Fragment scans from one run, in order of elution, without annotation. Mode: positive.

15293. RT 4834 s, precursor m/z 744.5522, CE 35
ions = {603.6055: 999}

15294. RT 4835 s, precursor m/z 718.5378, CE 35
ions = {577.5720: 999, 578.5725: 935}

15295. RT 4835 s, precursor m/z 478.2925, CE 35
ions = {337.3279: 97, 460.4039: 145, 461.2489: 999}

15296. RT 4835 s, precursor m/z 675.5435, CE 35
ions = {301.2367: 68, 339.3406: 136, 531.4483: 117, 598.4882: 195, 607.5694: 110, 626.2929: 222, 640.3336: 41, 657.3320: 999, 660.1578: 455}

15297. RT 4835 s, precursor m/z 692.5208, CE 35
ions = {551.4700: 999}

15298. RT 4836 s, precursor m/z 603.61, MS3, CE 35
ions = {172.9448: 33, 231.5038: 45, 247.2381: 299, 265.3802: 999, 321.3675: 108, 323.7625: 52, 339.3398: 323, 511.5515: 30, 529.7355: 172, 547.4644: 105}

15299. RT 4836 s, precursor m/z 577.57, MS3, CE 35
ions = {163.2817: 87, 190.7898: 134, 223.0370: 251, 237.2846: 363, 239.1605: 773, 247.1168: 189, 262.2379: 71, 265.2962: 999, 267.2239: 152, 339.5999: 394}

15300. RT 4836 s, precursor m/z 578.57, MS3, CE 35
ions = {191.2800: 168, 220.5659: 182, 237.4970: 276, 238.5271: 237, 239.1356: 684, 239.9680: 563, 247.4937: 155, 257.5081: 189, 265.3017: 700, 266.3765: 999, 295.5494: 150, 321.1606: 599, 503.7252: 185, 542.6588: 148}

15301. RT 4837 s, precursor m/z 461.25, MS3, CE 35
ions = {140.1243: 69, 154.8959: 177, 156.1312: 155, 165.1861: 64, 246.2319: 314, 254.3027: 39, 263.1570: 999, 264.2407: 789, 279.1560: 56, 290.4557: 99, 307.4165: 103, 308.2693: 193, 320.0837: 144, 418.2390: 702}

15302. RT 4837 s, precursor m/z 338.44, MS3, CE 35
ions = {110.8960: 490, 118.8683: 211, 135.1588: 157, 147.0345: 280, 149.3017: 160, 151.7396: 226, 153.0782: 196, 190.2502: 360, 246.2255: 233, 264.2819: 999, 274.1893: 240, 278.2650: 293, 301.9940: 262, 320.5455: 312}

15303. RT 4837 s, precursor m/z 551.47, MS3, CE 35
ions = {165.2467: 87, 210.9382: 468, 239.0303: 999, 267.6237: 147, 296.7148: 125, 535.4677: 84}

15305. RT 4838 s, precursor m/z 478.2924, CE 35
ions = {337.3263: 215, 338.2884: 494, 418.1375: 37, 460.2650: 235, 461.2487: 999}

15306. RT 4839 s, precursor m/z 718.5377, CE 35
ions = {577.5220: 999, 578.5461: 307}

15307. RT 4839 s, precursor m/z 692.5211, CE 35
ions = {551.4915: 999}

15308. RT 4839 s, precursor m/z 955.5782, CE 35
ions = {460.2526: 295, 466.1793: 92, 478.1938: 999, 605.4662: 106, 778.0935: 235, 858.3588: 97, 894.5780: 422, 919.2509: 207}

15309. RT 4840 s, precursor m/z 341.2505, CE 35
ions = {247.3014: 52, 323.2628: 999}

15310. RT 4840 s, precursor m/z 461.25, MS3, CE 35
ions = {140.0384: 138, 154.8777: 250, 179.3537: 102, 227.7607: 74, 245.4944: 153, 246.3474: 226, 263.2285: 469, 264.2885: 599, 293.3362: 125, 307.4718: 428, 391.1746: 92, 401.2200: 130, 418.0934: 999, 443.2781: 87}

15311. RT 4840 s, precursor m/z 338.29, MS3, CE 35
ions = {105.0720: 323, 121.1115: 372, 122.0095: 547, 151.1043: 556, 176.3583: 267, 187.1294: 293, 190.1669: 255, 246.5958: 635, 264.3176: 970, 268.1325: 288, 290.2861: 311, 302.2947: 439, 319.3940: 399, 320.3276: 999}

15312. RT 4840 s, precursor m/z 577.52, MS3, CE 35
ions = {177.0975: 59, 209.3672: 198, 237.4302: 175, 239.1208: 580, 265.3474: 999, 267.2097: 74, 313.2996: 121, 321.4523: 76, 389.9988: 94, 503.4531: 104}

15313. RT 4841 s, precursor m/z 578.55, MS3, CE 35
ions = {220.9043: 107, 237.2495: 251, 239.1243: 324, 240.1447: 205, 247.2999: 282, 265.2178: 999, 266.1241: 114, 303.3596: 90, 307.5433: 111, 321.2615: 253, 340.0433: 86, 481.7568: 89, 503.5479: 268, 504.4898: 255}

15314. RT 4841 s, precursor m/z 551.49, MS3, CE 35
ions = {210.9220: 62, 221.3542: 811, 239.1297: 999, 315.6522: 108, 325.6933: 209, 497.9559: 62}

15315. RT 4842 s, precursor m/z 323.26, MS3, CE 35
ions = {157.0546: 169, 163.2863: 84, 168.9540: 118, 183.0168: 175, 197.0841: 173, 217.2252: 86, 239.1489: 100, 245.2039: 158, 247.3546: 274, 267.0487: 93, 281.3216: 116, 287.2685: 162, 295.2355: 93, 305.2012: 999}

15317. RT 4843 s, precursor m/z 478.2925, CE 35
ions = {337.3216: 110, 461.2610: 999}

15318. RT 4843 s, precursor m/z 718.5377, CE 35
ions = {577.5607: 999, 578.5555: 264}

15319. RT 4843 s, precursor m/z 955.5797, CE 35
ions = {337.0767: 118, 430.3450: 99, 460.1943: 81, 478.3239: 999, 541.1818: 284, 620.1226: 136, 683.4357: 124, 754.6225: 146, 801.5748: 89, 869.1539: 307, 918.2916: 149, 928.1342: 84, 937.7921: 116, 943.2460: 287}

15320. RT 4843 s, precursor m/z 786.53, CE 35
ions = {337.3822: 33, 366.2582: 34, 522.4590: 73, 576.0727: 41, 601.5842: 999, 749.2255: 41, 768.8228: 75}

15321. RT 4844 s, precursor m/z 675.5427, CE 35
ions = {227.2037: 136, 272.7106: 131, 339.7568: 116, 367.2532: 176, 535.5219: 186, 588.6789: 123, 598.5275: 170, 599.8981: 132, 606.6273: 155, 638.0707: 128, 640.2958: 251, 643.2451: 132, 657.6398: 620, 658.4731: 999}

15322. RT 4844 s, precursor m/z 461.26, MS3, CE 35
ions = {155.1708: 304, 182.1960: 87, 245.2234: 207, 263.2524: 679, 264.2261: 999, 277.4707: 92, 290.2401: 78, 306.4225: 355, 307.3364: 187, 322.1982: 74, 416.4777: 99, 418.0866: 860, 442.3766: 85, 443.3819: 161}

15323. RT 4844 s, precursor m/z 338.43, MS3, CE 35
ions = {131.0867: 243, 133.0168: 327, 147.9807: 237, 149.2533: 381, 150.2080: 272, 151.9863: 410, 175.1321: 232, 191.0268: 558, 202.2850: 467, 218.5265: 298, 250.0534: 280, 258.4011: 288, 264.4676: 327, 320.2921: 999}

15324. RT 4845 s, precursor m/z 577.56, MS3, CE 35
ions = {188.9409: 259, 237.3186: 228, 238.8442: 447, 247.4543: 565, 265.0933: 999, 321.6702: 158, 420.3600: 367, 520.9848: 169}

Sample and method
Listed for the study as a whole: food metagenome, blank sample
Acquired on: LTQ-FT (Thermo Fisher Scientific)
Run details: organism: food metagenome; food: Cheeses (processed)
Data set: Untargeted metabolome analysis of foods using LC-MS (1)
